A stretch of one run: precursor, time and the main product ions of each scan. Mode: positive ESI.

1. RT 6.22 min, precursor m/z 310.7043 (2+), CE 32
310.7050|100 84.0809|49 279.1893|46 265.1930|26 336.2529|22
288.1949|20 257.1945|20 279.6947|14 110.0715|13 256.1833|12
130.0869|10 278.6970|7 222.1552|7 287.7021|7 156.0764|6
491.3228|6 265.6915|6 257.6976|5

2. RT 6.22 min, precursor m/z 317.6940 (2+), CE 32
317.6936|100 110.0715|98 308.6895|58 84.0809|53 299.6834|46
284.1729|30 156.0766|26 315.1942|25 129.1026|23 266.1624|23
147.1128|17 309.1914|16 86.0963|15 297.1885|14 130.0861|14
300.1857|12 442.2758|10 302.8134|8

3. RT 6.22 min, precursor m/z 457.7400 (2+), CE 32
120.0812|100 227.1390|64 166.0865|48 129.1023|47 110.0714|38
604.8242|35 384.2140|32 457.7402|31 255.1347|27 86.0966|24
204.0978|24 84.0809|23 70.0653|20 370.1587|16 112.1121|15
84.0444|13 102.0550|13 195.0860|12

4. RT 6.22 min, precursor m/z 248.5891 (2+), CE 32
234.9532|100 248.5895|95 212.5795|49 136.0762|44 187.0708|44
84.9595|40 203.5748|35 220.9059|35 114.0558|33 178.0681|32
243.0280|30 174.9023|28 185.9082|27 190.8718|26 86.0968|25
172.7412|24 230.1353|23 86.0473|22

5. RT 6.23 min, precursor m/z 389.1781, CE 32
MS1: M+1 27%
389.1783|100 389.4114|1

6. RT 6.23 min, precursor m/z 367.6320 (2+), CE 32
345.1212|100 367.6303|97 303.6013|49 252.0887|48 87.0440|40
89.0598|38 359.1155|35 266.0883|31 345.6222|31 111.0446|25
336.1157|24 70.0654|23 280.6006|22 196.5732|21 133.0865|18
304.1047|17 84.0446|17 110.0720|16

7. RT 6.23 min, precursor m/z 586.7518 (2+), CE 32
110.0716|100 120.0811|97 586.7542|83 129.1025|67 201.1234|62
84.0443|51 86.0966|45 84.0808|41 472.6949|30 570.2790|17
253.0919|16 101.0709|15 944.3741|15 473.2057|15 136.0753|15
156.1022|14 582.0412|13 462.2437|13

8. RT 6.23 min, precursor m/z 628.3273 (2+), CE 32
129.1023|100 110.0713|63 628.3217|48 185.1661|41 101.0714|28
147.0771|27 623.5552|26 623.3005|23 102.0550|20 120.0808|19
761.0474|18 130.0502|16 760.7112|16 623.7843|14 140.0711|13
767.0447|13 756.6968|12 724.0391|12

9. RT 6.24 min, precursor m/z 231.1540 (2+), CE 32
217.0304|100 120.0805|53 183.9113|45 199.0234|44 188.9250|36
170.9140|36 84.9595|28 203.0158|28 198.9848|27 171.0120|27
72.0809|23 216.9161|22 144.9984|21 185.0075|20 84.0445|18
192.9096|18 186.0925|17 84.0804|14

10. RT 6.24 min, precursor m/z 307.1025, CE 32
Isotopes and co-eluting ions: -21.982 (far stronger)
307.1026|100 216.0485|33 158.0190|5 160.0355|4 149.0691|3
77.9680|2 302.8201|2 188.0393|1

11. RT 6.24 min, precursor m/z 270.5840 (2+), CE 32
248.5897|100 239.5843|68 256.9094|63 187.0748|47 86.0964|40
70.0651|34 252.1712|32 203.5760|29 243.0296|27 225.0166|24
85.0280|22 205.0734|21 178.0681|18 205.5779|18 249.0900|18
228.9078|18 253.1190|18 144.1717|18

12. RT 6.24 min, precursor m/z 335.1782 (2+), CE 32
312.1759|100 303.1707|39 312.6776|39 123.0442|37 165.0549|29
147.0441|25 119.0495|23 326.1743|22 350.2329|22 280.1661|21
110.0718|20 289.1724|19 107.0496|17 303.6676|16 332.2225|11
326.6738|10 280.6671|9 289.6734|5

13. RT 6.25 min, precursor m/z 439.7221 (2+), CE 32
70.0653|100 274.1873|92 367.6952|84 217.1330|27 175.1191|25
368.1971|25 490.2653|24 637.3257|22 110.0709|14 120.0804|13
127.0863|12 145.0607|12 358.6903|12 245.1258|11 72.0805|11
396.2024|10 117.0661|10 158.0928|9

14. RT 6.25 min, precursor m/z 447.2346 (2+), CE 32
447.2311|100 438.2309|98 84.0810|61 129.1020|53 110.0713|33
438.7241|26 442.2652|22 134.0437|21 169.8318|9 517.5747|9
88.0391|9

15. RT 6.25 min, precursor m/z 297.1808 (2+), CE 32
299.0618|100 281.0517|21 283.0304|17 226.6490|14 300.0622|7
265.0215|6 87.0553|6 235.6548|5 227.1518|5 479.3125|4
217.6444|4 258.6580|3 266.9934|3 73.0465|3 239.1407|2
99.0077|2 249.6524|2 284.0338|2

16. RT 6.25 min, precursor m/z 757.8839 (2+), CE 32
129.1030|100 110.0714|96 216.0977|23 105.0654|22 302.7843|21
120.0800|21 824.3617|20 755.0132|18 734.5286|15 222.1264|15
705.3465|15 635.8290|15 134.3067|14 710.8034|13 545.6693|12

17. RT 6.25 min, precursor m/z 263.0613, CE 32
116.0707|100 120.0810|94 70.0653|10

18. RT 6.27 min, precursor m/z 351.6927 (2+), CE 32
86.0965|100 84.0445|66 132.1019|33 101.0707|22 243.1340|19
197.1286|19 171.1130|17 129.0652|9 242.1516|9 311.6603|9
228.1356|9 302.6592|8 213.1114|8 222.1169|7 315.1685|7
443.2284|7 255.1190|7 297.1570|7

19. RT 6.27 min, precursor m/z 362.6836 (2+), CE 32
86.0965|100 611.2766|34 498.1939|14 370.1345|9 171.1130|9
554.2581|8 612.2836|6 362.6833|5 324.1263|5 143.1192|5
594.2582|4 453.1755|4 352.1217|4 441.1714|4 132.1023|3
87.1000|3 354.1734|3 297.1317|3

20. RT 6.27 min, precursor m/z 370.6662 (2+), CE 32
314.1241|100 370.6664|83 291.6139|40 86.0965|34 227.0923|33
305.6112|26 314.6254|24 291.1215|12 305.1191|11 241.0903|11
227.5891|9 362.1526|9 218.0866|8 292.1147|8 212.0871|7
283.1057|6 306.1107|6 170.5485|5

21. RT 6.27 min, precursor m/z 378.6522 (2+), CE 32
86.0966|100 313.1052|52 101.0709|25 378.6529|23 299.1079|20
84.0446|20 226.0742|15 220.0741|15 313.5986|13 235.0780|12
467.1328|11 304.0992|11 249.0747|10 370.1434|9 290.1029|9
369.6455|9 270.5959|9 299.6065|8

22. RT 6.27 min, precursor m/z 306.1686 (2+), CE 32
86.0965|100 213.0987|70 110.0717|54 312.1644|23 141.1021|18
498.2414|14 306.1721|13 237.1353|11 216.0489|8 159.0926|7
187.0878|6 138.0668|6 272.1769|6 195.0880|6 423.2186|6
166.0609|6 214.1011|5 213.1430|5

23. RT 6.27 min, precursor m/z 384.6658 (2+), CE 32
384.6655|100 746.3343|20 716.3256|17 346.1473|14 369.6571|13
535.2582|10 86.0958|8 176.0653|7 407.1992|7 110.0721|6
289.1183|6 728.3199|5 717.3290|5 432.1904|4 368.1319|4
452.2266|4 215.9293|4 302.8036|4

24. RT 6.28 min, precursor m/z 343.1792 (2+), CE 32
86.0965|100 84.0445|67 110.0713|23 197.1287|23 213.0973|16
159.0924|16 243.1334|14 132.1015|13 171.1124|13 397.1840|12
311.6640|8 228.1370|8 312.1738|7 145.0617|7 255.1200|7
302.6581|7 129.0668|6 70.0655|6

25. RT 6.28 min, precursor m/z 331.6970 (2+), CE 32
312.1779|100 313.6862|83 322.6919|75 175.1189|63 331.6981|57
110.0718|29 314.1902|28 304.6844|27 323.1911|24 156.5936|18
70.0655|18 156.0777|16 86.0968|14 81.0701|13 292.6646|12
313.1824|12 112.0874|11 305.1862|10

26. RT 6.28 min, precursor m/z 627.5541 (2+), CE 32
627.5576|100 129.1025|76 110.0719|41 120.0813|16 623.0466|15
130.0503|15 101.0708|15 623.3018|13 185.1658|12 622.8095|11
147.0764|11 181.1696|11 462.2952|10 240.1340|10 756.6959|9
622.5656|9 622.3057|9 761.0337|8

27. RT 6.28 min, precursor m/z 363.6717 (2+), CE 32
86.0965|100 612.2788|26 87.1001|17 499.1958|10 171.1134|7
611.2736|7 555.2590|7 498.1978|6 298.1239|5 370.1357|5
613.2808|5 284.1299|5 595.2635|4 143.1175|4 371.1377|4
324.1273|4 205.0921|4 554.2521|4

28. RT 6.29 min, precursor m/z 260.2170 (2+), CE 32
251.7040|100 391.2946|32 242.1483|32 252.2057|30 112.1125|29
84.0807|24 58.0656|21 213.9604|17 243.1339|16 183.9117|15
227.9380|13 203.9385|13 214.1696|13 231.9727|10 168.9248|10
197.1274|9 132.1022|9 223.1765|8

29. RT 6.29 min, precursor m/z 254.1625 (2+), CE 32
236.1521|100 245.1573|57 214.1574|35 223.1626|32 236.6532|23
167.1178|22 158.1135|17 245.6590|14 180.1079|13 114.1028|10
70.0653|10 187.1147|9 223.6642|8 214.6603|7 145.0859|7
112.0866|6 189.1128|6 69.0699|6

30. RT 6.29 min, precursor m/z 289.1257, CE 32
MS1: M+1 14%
289.1256|100 88.0392|1

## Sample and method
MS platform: Thermo Q Exactive HF-X Orbitrap
Run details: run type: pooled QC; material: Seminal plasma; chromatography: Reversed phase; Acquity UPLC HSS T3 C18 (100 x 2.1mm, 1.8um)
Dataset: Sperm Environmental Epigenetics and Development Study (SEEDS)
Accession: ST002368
